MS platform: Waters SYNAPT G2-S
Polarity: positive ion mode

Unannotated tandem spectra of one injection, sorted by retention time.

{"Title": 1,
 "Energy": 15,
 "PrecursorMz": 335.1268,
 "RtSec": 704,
 "productMz": [55.9621, 59.0244, 76.8758, 78.0414, 84.9636, 88.1131, 113.9553, 115.8839, 120.9555, 127.8611, 129.1123, 129.8858, 138.0643, 149.0951, 164.8626, 165.0665, 174.1139, 217.1185, 225.1360, 225.2685, 227.9354, 238.1545, 259.0503, 270.9391, 280.0381, 283.0902, 295.1358, 335.1254],
 "I": [35, 32, 25, 30, 45, 33, 28, 73, 76, 23, 29, 65, 28, 39, 32, 32, 23, 28, 23, 100, 25, 26, 27, 25, 29, 49, 24, 33]}

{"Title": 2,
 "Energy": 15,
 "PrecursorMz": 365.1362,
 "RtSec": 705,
 "productMz": [119.0877, 133.1004, 133.9068, 138.0534, 144.8899, 154.0921, 169.0694, 170.9948, 174.0868, 183.1166, 192.0789, 196.0803, 207.9929, 234.8110, 243.0566, 243.1065, 251.0383, 251.1353, 263.0443, 270.0736, 276.0930, 285.9426, 302.7089, 320.7857, 328.1508, 332.9524, 347.2312, 365.1355],
 "I": [7, 38, 10, 7, 6, 7, 11, 6, 19, 8, 5, 6, 9, 17, 7, 6, 6, 8, 8, 11, 16, 6, 5, 7, 9, 11, 11, 100]}

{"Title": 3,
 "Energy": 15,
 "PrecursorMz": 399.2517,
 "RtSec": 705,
 "productMz": [98.9833, 121.1007, 125.0007, 127.0947, 184.0745, 199.0763, 208.9332, 223.1498, 229.7903, 278.8905, 283.2618, 283.2692, 284.2670, 295.1062, 296.9622, 297.0415, 299.1534, 300.0833, 300.6723, 311.2883, 311.3023, 317.8086, 318.9479, 353.1708, 365.2064, 385.1891, 385.3430, 389.2739],
 "I": [80, 79, 38, 23, 34, 27, 38, 39, 27, 45, 100, 42, 41, 47, 22, 47, 23, 78, 22, 23, 30, 24, 31, 53, 49, 27, 59, 54]}

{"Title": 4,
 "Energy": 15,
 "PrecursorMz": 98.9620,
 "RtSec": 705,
 "productMz": [70.0627],
 "I": [100]}

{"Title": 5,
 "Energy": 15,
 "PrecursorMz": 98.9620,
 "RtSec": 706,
 "productMz": [68.9956],
 "I": [100]}

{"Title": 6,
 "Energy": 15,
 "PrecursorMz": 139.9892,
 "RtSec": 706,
 "productMz": [98.9622, 100.9602],
 "I": [100, 14]}

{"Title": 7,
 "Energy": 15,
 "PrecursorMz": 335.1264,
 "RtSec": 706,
 "productMz": [79.1054, 79.9882, 129.9780, 131.0362, 137.8249, 154.0133, 163.0246, 182.1906, 191.0370, 217.1093, 228.9456, 229.2672, 230.0925, 247.9795, 251.3139, 254.8567, 261.1515, 262.0619, 274.7411, 278.9272, 283.1222, 290.1412, 297.8778, 301.1799, 322.2084, 329.3939, 331.2596, 335.1248],
 "I": [15, 14, 18, 14, 14, 19, 18, 18, 16, 14, 100, 14, 24, 21, 15, 16, 12, 14, 12, 14, 16, 20, 14, 12, 22, 14, 24, 32]}

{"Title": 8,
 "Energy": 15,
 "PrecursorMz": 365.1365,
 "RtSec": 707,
 "productMz": [92.0353, 109.1030, 120.0822, 131.0853, 139.1228, 146.0593, 149.1351, 171.8534, 173.0988, 174.0146, 192.8768, 208.0518, 220.1470, 220.2518, 222.1061, 230.1041, 233.2289, 251.0496, 254.0717, 259.2412, 274.8582, 282.9034, 286.8560, 287.7563, 295.0564, 327.2337, 365.1358],
 "I": [31, 12, 7, 13, 5, 10, 11, 9, 6, 5, 10, 13, 13, 15, 18, 30, 5, 6, 10, 15, 8, 5, 21, 6, 5, 5, 100]}

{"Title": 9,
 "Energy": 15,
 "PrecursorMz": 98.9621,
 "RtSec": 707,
 "productMz": [50.5893, 62.7798, 64.0452],
 "I": [44, 100, 53]}

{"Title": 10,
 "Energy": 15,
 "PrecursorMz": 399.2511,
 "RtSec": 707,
 "productMz": [87.0449, 98.9825, 98.9882, 124.9972, 130.0004, 145.9361, 148.1592, 160.1131, 163.8020, 172.9260, 182.7848, 184.0761, 185.0574, 198.1497, 199.0725, 200.0762, 205.8675, 241.1956, 248.7942, 254.1629, 283.2601, 299.1602, 311.2920, 312.1280, 329.2223, 345.4221, 383.3074, 392.2153],
 "I": [40, 47, 53, 66, 68, 60, 43, 100, 47, 68, 38, 47, 47, 36, 60, 40, 64, 85, 62, 47, 55, 43, 68, 38, 64, 49, 51, 40]}

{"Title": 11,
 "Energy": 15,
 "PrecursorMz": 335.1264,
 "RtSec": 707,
 "productMz": [98.9814, 118.8757, 119.0870, 124.9699, 124.9917, 136.8669, 139.0052, 156.9787, 170.9965, 181.1034, 230.9993, 235.8262, 252.0343, 252.8608, 253.2038, 255.0975, 319.3031, 335.1285],
 "I": [32, 43, 34, 43, 80, 50, 77, 100, 43, 43, 59, 43, 43, 43, 70, 48, 52, 70]}

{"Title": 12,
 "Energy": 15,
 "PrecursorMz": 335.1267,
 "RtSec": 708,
 "productMz": [62.0276, 91.0543, 92.9643, 93.0701, 104.1027, 112.9632, 119.0807, 126.9479, 146.0286, 154.9414, 157.8671, 163.9135, 167.0847, 167.9391, 174.8163, 205.1624, 209.0134, 252.3157, 257.8768, 270.0161, 277.2163, 278.7080, 285.2770, 299.0355, 310.3380, 316.8959, 320.1915, 335.1281],
 "I": [39, 96, 40, 38, 35, 65, 62, 99, 53, 40, 33, 32, 40, 40, 86, 43, 49, 40, 50, 43, 40, 100, 35, 36, 75, 40, 36, 54]}

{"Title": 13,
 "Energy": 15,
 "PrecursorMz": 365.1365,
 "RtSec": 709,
 "productMz": [91.0567, 105.0705, 113.0557, 123.9922, 131.0872, 138.0540, 142.0802, 147.1177, 158.0855, 171.9582, 178.8014, 201.1694, 208.0906, 218.8706, 225.1113, 227.0750, 253.1060, 255.1144, 267.8585, 275.2172, 306.1407, 312.2072, 338.2517, 365.1366],
 "I": [32, 16, 10, 10, 13, 16, 23, 20, 26, 32, 56, 29, 15, 13, 17, 13, 20, 15, 9, 15, 25, 22, 35, 100]}

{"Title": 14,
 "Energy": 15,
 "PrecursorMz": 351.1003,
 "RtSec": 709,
 "productMz": [83.0845, 97.8975, 98.9826, 115.0739, 145.1005, 166.8550, 176.0722, 226.0733, 236.2589, 252.2312, 253.1064, 253.8708, 255.8969, 267.1722, 273.0631, 312.1850],
 "I": [24, 31, 34, 100, 38, 31, 64, 46, 26, 96, 19, 20, 53, 53, 23, 39]}

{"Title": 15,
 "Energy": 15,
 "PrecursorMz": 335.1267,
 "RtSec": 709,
 "productMz": [79.0542, 120.8714, 129.0676, 136.8670, 136.8854, 137.0952, 162.8630, 164.0710, 167.0398, 188.0104, 206.1153, 208.8858, 220.1173, 223.0322, 238.9210, 249.0200, 274.2142, 276.0834, 294.9500, 295.1331, 335.1288],
 "I": [45, 24, 25, 31, 47, 32, 60, 23, 25, 27, 60, 47, 41, 20, 100, 24, 25, 56, 28, 25, 92]}

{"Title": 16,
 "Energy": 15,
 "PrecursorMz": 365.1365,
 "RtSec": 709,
 "productMz": [81.0688, 98.9758, 105.0697, 115.0537, 115.9670, 119.0879, 125.9947, 142.0651, 158.0750, 160.0501, 168.9745, 173.1358, 201.1680, 202.0490, 203.1830, 215.1534, 223.1432, 239.0948, 250.9305, 252.0486, 261.0699, 285.2554, 311.1979, 325.1343, 365.1368],
 "I": [5, 7, 10, 6, 12, 10, 5, 4, 6, 16, 7, 4, 9, 10, 11, 7, 7, 4, 21, 6, 5, 4, 4, 9, 100]}

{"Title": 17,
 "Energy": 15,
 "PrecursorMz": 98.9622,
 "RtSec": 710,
 "productMz": [67.3092],
 "I": [100]}

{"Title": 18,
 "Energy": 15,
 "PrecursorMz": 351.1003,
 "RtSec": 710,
 "productMz": [70.9904, 120.8846, 124.9889, 130.9645, 134.8836, 159.0847, 172.9912, 180.8676, 185.0083, 193.1582, 208.8808, 215.0558, 228.2022, 236.0176, 249.8569, 253.1047, 301.1026],
 "I": [20, 19, 34, 36, 19, 100, 30, 35, 28, 20, 49, 69, 26, 24, 22, 30, 38]}

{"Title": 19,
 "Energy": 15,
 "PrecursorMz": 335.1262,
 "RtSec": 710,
 "productMz": [56.9145, 70.0861, 79.9777, 102.0815, 121.0432, 137.1332, 158.0978, 164.8603, 164.8928, 178.0801, 179.7996, 185.0716, 196.1116, 204.8816, 217.0086, 217.8248, 221.1171, 223.1608, 229.2770, 239.0230, 274.1911, 286.9338, 288.8176, 290.8108, 294.2568, 294.9563, 304.9689, 335.1257],
 "I": [23, 23, 25, 24, 81, 27, 23, 22, 60, 32, 19, 27, 54, 26, 23, 20, 21, 48, 20, 20, 26, 23, 21, 65, 37, 23, 32, 100]}

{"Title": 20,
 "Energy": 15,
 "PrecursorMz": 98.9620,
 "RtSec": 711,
 "productMz": [86.3614, 94.0363, 95.8996],
 "I": [100, 44, 58]}

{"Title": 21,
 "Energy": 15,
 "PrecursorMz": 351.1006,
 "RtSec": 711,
 "productMz": [107.0875, 119.0454, 128.8912, 138.9872, 164.8731, 166.8905, 230.0157, 232.1275, 267.0796],
 "I": [53, 32, 55, 52, 58, 27, 100, 25, 40]}

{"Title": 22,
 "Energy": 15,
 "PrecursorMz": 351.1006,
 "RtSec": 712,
 "productMz": [120.8832, 148.0747, 159.9721, 180.0991, 185.9941, 222.1258, 230.0742, 232.0766, 242.0075, 290.8641, 311.3548],
 "I": [41, 100, 78, 74, 33, 41, 46, 39, 61, 39, 46]}

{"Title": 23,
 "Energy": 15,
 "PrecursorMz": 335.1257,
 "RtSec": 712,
 "productMz": [50.9962, 51.9555, 52.9575, 68.9316, 82.9053, 89.9823, 99.0792, 110.9733, 126.9878, 158.9166, 163.0073, 166.0554, 219.1864, 220.8107, 221.0309, 222.2749, 225.8789, 238.7366, 253.2472, 271.6968, 293.6806, 302.9181, 308.8738, 312.1150, 313.1197, 313.9492, 316.1526, 335.1244],
 "I": [34, 52, 31, 33, 21, 36, 35, 39, 25, 31, 40, 51, 35, 28, 21, 25, 28, 30, 25, 34, 31, 23, 39, 37, 21, 28, 21, 100]}

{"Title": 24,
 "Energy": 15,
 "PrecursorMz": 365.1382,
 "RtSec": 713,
 "productMz": [73.0293, 105.0716, 110.9762, 128.0195, 147.1172, 148.1124, 159.0474, 161.1325, 166.0591, 170.2206, 186.0780, 187.1498, 198.0500, 212.1674, 227.1773, 228.0342, 231.1175, 249.0873, 273.2543, 276.0724, 309.0734, 323.0883, 324.2599, 326.0316, 347.2886, 352.0255, 363.1180, 365.1338],
 "I": [10, 6, 10, 10, 15, 9, 6, 16, 8, 10, 13, 7, 12, 10, 8, 9, 15, 8, 9, 13, 9, 10, 10, 12, 8, 9, 11, 100]}

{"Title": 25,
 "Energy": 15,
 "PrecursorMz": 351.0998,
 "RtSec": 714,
 "productMz": [109.1016, 119.0736, 120.8846, 140.9160, 156.9776, 164.8739, 192.0956, 233.1295, 252.1152, 272.0960, 279.0797, 296.1084, 328.1516],
 "I": [62, 54, 32, 62, 30, 50, 100, 32, 38, 52, 38, 36, 38]}

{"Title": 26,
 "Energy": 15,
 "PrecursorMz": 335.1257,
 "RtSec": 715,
 "productMz": [69.0707, 77.0376, 79.0566, 107.0872, 134.8696, 149.0604, 155.0376, 160.0773, 162.8600, 164.8589, 207.0806, 208.8069, 251.1060, 254.8498, 279.0834, 298.3141, 319.0663, 335.1273],
 "I": [48, 21, 96, 32, 32, 35, 30, 23, 32, 20, 51, 28, 80, 76, 27, 24, 48, 100]}

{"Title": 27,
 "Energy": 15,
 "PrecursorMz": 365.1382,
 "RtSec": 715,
 "productMz": [91.0542, 95.0855, 106.0695, 122.9722, 135.1210, 147.1135, 159.1163, 161.1325, 170.9949, 177.0646, 180.0877, 187.1491, 189.0222, 229.1381, 241.1943, 242.0183, 243.0886, 250.1360, 259.2438, 282.8146, 299.2742, 333.1201, 348.1980, 363.3012, 365.1349],
 "I": [6, 14, 20, 4, 10, 7, 7, 19, 12, 17, 18, 11, 5, 14, 5, 14, 7, 21, 5, 5, 5, 11, 9, 7, 100]}

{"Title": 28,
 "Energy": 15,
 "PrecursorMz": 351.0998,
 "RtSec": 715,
 "productMz": [59.0495, 81.0807, 96.9598, 126.9833, 133.1038, 143.0876, 164.8744, 232.1119, 235.0873, 242.9358, 249.8312, 254.8678, 278.1300, 294.8391, 341.8205],
 "I": [65, 30, 39, 33, 48, 54, 100, 70, 46, 52, 35, 93, 39, 43, 57]}

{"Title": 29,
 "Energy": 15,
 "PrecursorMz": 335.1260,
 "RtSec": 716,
 "productMz": [53.0418, 75.0508, 81.0728, 103.8685, 109.1013, 113.0278, 115.9558, 138.8337, 143.9338, 151.1248, 171.1149, 187.9821, 200.0823, 203.0474, 205.1890, 206.8314, 220.0053, 227.1462, 246.8124, 258.2729, 266.3297, 294.2623, 299.0279, 305.0292, 307.8450, 324.7561, 326.1332, 335.1267],
 "I": [27, 28, 28, 28, 24, 29, 27, 44, 44, 40, 35, 39, 33, 44, 27, 40, 59, 27, 26, 66, 26, 32, 45, 26, 28, 100, 30, 94]}

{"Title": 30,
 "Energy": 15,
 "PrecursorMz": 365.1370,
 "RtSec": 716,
 "productMz": [55.0559, 97.9913, 138.9524, 148.1140, 178.9652, 190.9429, 191.1414, 196.0320, 206.9100, 207.9836, 221.0454, 225.0884, 236.2023, 243.0974, 264.1775, 265.7664, 275.8002, 296.8770, 300.9491, 305.9193, 307.2703, 307.3507, 308.1572, 320.9351, 328.1186, 332.9835, 350.8719, 365.1397],
 "I": [5, 6, 6, 6, 6, 9, 6, 5, 7, 6, 5, 5, 7, 8, 5, 10, 5, 16, 5, 8, 5, 5, 5, 8, 5, 13, 5, 100]}

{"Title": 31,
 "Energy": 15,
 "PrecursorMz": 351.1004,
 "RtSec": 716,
 "productMz": [103.0528, 103.0756, 113.0412, 128.0554, 133.1029, 134.9801, 144.0042, 145.8525, 165.9960, 167.0721, 169.1009, 185.0449, 191.7931, 208.1215, 213.8715, 238.2203, 249.3151, 250.8011, 253.1038, 254.8694, 291.8589, 313.0390, 338.7819],
 "I": [100, 17, 11, 15, 9, 6, 8, 32, 8, 8, 8, 8, 11, 11, 10, 6, 9, 6, 9, 10, 6, 8, 19]}

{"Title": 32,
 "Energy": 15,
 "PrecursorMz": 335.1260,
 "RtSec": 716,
 "productMz": [112.9840, 120.8697, 139.0052, 156.9804, 161.1318, 217.1248, 227.0849, 335.1247],
 "I": [100, 7, 6, 4, 10, 6, 5, 25]}

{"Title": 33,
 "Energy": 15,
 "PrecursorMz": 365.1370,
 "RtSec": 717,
 "productMz": [53.0785, 105.0694, 135.1204, 159.1190, 178.9563, 191.9188, 203.1787, 327.0783, 365.1333, 365.1404],
 "I": [100, 6, 4, 5, 4, 25, 6, 5, 16, 12]}

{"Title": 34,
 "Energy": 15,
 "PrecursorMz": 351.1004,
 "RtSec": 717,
 "productMz": [101.0979, 107.0727, 115.0930, 164.8711, 195.1261, 213.0907, 223.0273, 231.0764, 241.1545, 244.0663, 245.1333, 262.0862, 333.1100, 336.1467],
 "I": [31, 12, 29, 21, 26, 12, 30, 20, 13, 21, 13, 100, 12, 12]}

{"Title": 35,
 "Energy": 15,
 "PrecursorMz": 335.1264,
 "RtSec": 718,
 "productMz": [78.0589, 84.0872, 97.9947, 111.0890, 115.8563, 127.0303, 132.8588, 138.1395, 159.1163, 161.0353, 162.9294, 167.8711, 216.0922, 224.2285, 224.9970, 236.8152, 238.0398, 245.0769, 252.0805, 252.1591, 253.0745, 271.1325, 274.1441, 294.1199, 296.6932, 301.8245, 325.7969, 335.1252],
 "I": [27, 19, 24, 73, 19, 18, 19, 25, 19, 19, 41, 27, 19, 31, 27, 26, 33, 18, 20, 19, 50, 19, 32, 21, 21, 37, 24, 100]}

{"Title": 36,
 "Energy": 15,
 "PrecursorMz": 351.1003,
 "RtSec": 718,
 "productMz": [107.0492, 164.8743, 219.7636, 254.2498, 281.0072, 337.0478],
 "I": [7, 6, 100, 8, 4, 9]}

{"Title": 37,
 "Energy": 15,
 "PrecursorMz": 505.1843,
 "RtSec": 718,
 "productMz": [81.0331, 83.0845, 103.9158, 109.0651, 109.1007, 122.1043, 127.0903, 135.0301, 156.0436, 189.0190, 198.8814, 205.0054, 239.1365, 242.1552, 256.9517, 260.1032, 265.2777, 295.9929, 309.1659, 311.9081, 383.1215, 406.3656, 424.1511, 428.0849, 428.7016, 435.4897, 442.1651, 505.1791],
 "I": [15, 20, 16, 13, 26, 35, 37, 16, 16, 13, 21, 15, 15, 27, 16, 15, 34, 15, 40, 17, 22, 24, 36, 17, 16, 17, 15, 100]}

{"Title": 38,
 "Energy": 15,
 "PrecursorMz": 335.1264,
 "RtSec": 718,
 "productMz": [67.0545, 119.0879, 124.9952, 126.1190, 133.8796, 141.0716, 152.9856, 164.8614, 174.1006, 220.1147, 246.1020, 252.8578, 255.9167, 256.8526, 263.3200, 266.1050, 291.0243, 296.0511, 297.1732],
 "I": [98, 79, 56, 29, 38, 40, 100, 100, 46, 38, 52, 35, 31, 37, 33, 31, 31, 29, 27]}

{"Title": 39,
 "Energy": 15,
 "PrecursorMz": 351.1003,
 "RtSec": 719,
 "productMz": [83.0863, 139.1006, 143.0839, 149.1113, 179.9093, 181.0882, 206.8723, 221.1313, 240.0212, 254.2443, 280.8443],
 "I": [100, 55, 45, 27, 25, 27, 31, 24, 37, 45, 77]}

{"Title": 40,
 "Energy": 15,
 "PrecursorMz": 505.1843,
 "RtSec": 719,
 "productMz": [105.0705, 137.0633, 151.1113, 165.0210, 187.0754, 200.0791, 246.0862, 247.2453, 271.1547, 276.1234, 325.0464, 334.7256, 354.1245, 368.8934, 378.0876, 388.2409, 401.1528, 401.4327, 471.1391, 505.1905],
 "I": [64, 20, 60, 30, 49, 66, 30, 27, 21, 39, 15, 15, 33, 30, 16, 44, 15, 46, 20, 100]}

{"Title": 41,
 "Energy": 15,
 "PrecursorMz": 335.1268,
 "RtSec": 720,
 "productMz": [56.0079, 68.9217, 71.0894, 77.9542, 89.8998, 110.1057, 110.8930, 125.0618, 127.8389, 131.0790, 138.9530, 161.8937, 170.9895, 189.1369, 214.0345, 219.1359, 228.8771, 238.8756, 240.1351, 242.1410, 255.9646, 267.0329, 283.2513, 307.2929, 329.0001, 331.7956, 332.9486, 335.1289],
 "I": [33, 28, 44, 32, 65, 49, 28, 68, 28, 41, 27, 28, 33, 30, 58, 48, 100, 36, 58, 30, 43, 41, 28, 30, 38, 28, 48, 94]}

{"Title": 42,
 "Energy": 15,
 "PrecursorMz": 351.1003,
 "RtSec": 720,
 "productMz": [107.0490, 164.8695, 164.8783, 168.9917, 219.0684, 230.0739, 234.9343, 242.2703, 253.8667, 254.2512, 254.8654, 255.0898, 269.0277, 271.9610, 281.2549, 298.0510, 308.2997, 324.3192, 349.0917],
 "I": [47, 37, 37, 57, 29, 100, 31, 31, 35, 29, 98, 39, 35, 76, 86, 90, 43, 67, 78]}

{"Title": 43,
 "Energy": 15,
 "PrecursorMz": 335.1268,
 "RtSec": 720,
 "productMz": [59.9301, 91.0569, 95.0858, 97.9927, 149.0423, 152.9633, 169.1004, 177.0929, 190.0854, 191.1811, 203.0840, 206.0620, 217.1380, 238.9979, 260.0533, 276.0938, 279.0621, 335.1254],
 "I": [28, 73, 76, 94, 26, 24, 42, 55, 26, 31, 45, 49, 50, 31, 24, 24, 50, 100]}

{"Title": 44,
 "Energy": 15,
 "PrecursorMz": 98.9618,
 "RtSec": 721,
 "productMz": [56.2603, 67.1239, 69.1227, 73.9151],
 "I": [32, 100, 37, 33]}

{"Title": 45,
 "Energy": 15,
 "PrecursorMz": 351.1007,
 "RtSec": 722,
 "productMz": [131.8581, 149.1378, 162.8793, 163.0917, 199.0204, 203.1452, 226.7951, 235.7764, 254.8658, 263.1122, 292.0878, 299.1375, 321.1454],
 "I": [45, 88, 29, 43, 34, 62, 57, 27, 30, 27, 39, 84, 100]}

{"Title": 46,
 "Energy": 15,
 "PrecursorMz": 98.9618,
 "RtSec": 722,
 "productMz": [85.1759],
 "I": [100]}

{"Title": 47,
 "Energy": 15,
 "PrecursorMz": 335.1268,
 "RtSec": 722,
 "productMz": [91.0562, 127.0412, 203.1857, 223.0453, 241.0737, 263.1006, 288.2935, 296.1813, 318.0912, 335.1290],
 "I": [7, 9, 10, 6, 4, 4, 100, 6, 11, 37]}

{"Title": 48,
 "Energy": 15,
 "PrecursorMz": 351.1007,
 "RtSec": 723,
 "productMz": [95.0712, 101.0981, 125.9728, 136.8795, 169.0578, 182.8968, 187.0237, 214.0921, 262.1565, 274.9003, 277.1634, 283.1493, 302.0973, 332.2350],
 "I": [100, 30, 21, 49, 13, 13, 29, 14, 13, 17, 17, 75, 25, 32]}

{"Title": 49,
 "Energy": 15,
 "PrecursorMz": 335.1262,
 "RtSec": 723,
 "productMz": [78.0184, 88.0023, 88.1122, 91.0579, 92.9821, 114.0257, 129.8451, 143.9915, 153.0468, 166.1761, 174.0651, 189.1888, 195.2365, 210.0690, 210.8616, 218.1276, 226.1603, 226.2170, 229.0385, 230.7868, 240.0606, 251.1128, 266.0656, 276.1090, 311.3831, 312.0316, 314.8700, 335.1288],
 "I": [22, 16, 18, 31, 16, 29, 20, 21, 13, 13, 15, 17, 23, 19, 22, 21, 24, 27, 13, 28, 14, 17, 13, 22, 15, 15, 27, 100]}

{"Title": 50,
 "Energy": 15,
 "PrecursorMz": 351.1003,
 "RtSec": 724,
 "productMz": [57.0701, 101.0282, 103.0740, 119.0136, 124.9528, 136.8772, 137.1106, 162.8774, 162.8817, 194.8610, 199.0759, 201.0267, 203.8536, 245.1501, 282.0302, 291.1340, 306.0319, 314.2206, 332.2988],
 "I": [41, 59, 80, 73, 95, 82, 45, 56, 85, 77, 70, 34, 52, 34, 100, 39, 73, 48, 61]}

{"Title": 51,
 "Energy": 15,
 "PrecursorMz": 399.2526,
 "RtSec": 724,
 "productMz": [109.0764, 133.1022, 133.9420, 184.0714, 184.1217, 199.0713, 221.1301, 232.9674, 235.1420, 239.1838, 241.1196, 272.8858, 273.1679, 283.2592, 297.2128, 300.1628, 317.0398, 317.2478, 323.0099, 355.8900, 384.8765],
 "I": [57, 37, 57, 39, 49, 86, 43, 37, 73, 39, 35, 47, 59, 100, 49, 94, 47, 29, 43, 49, 31]}
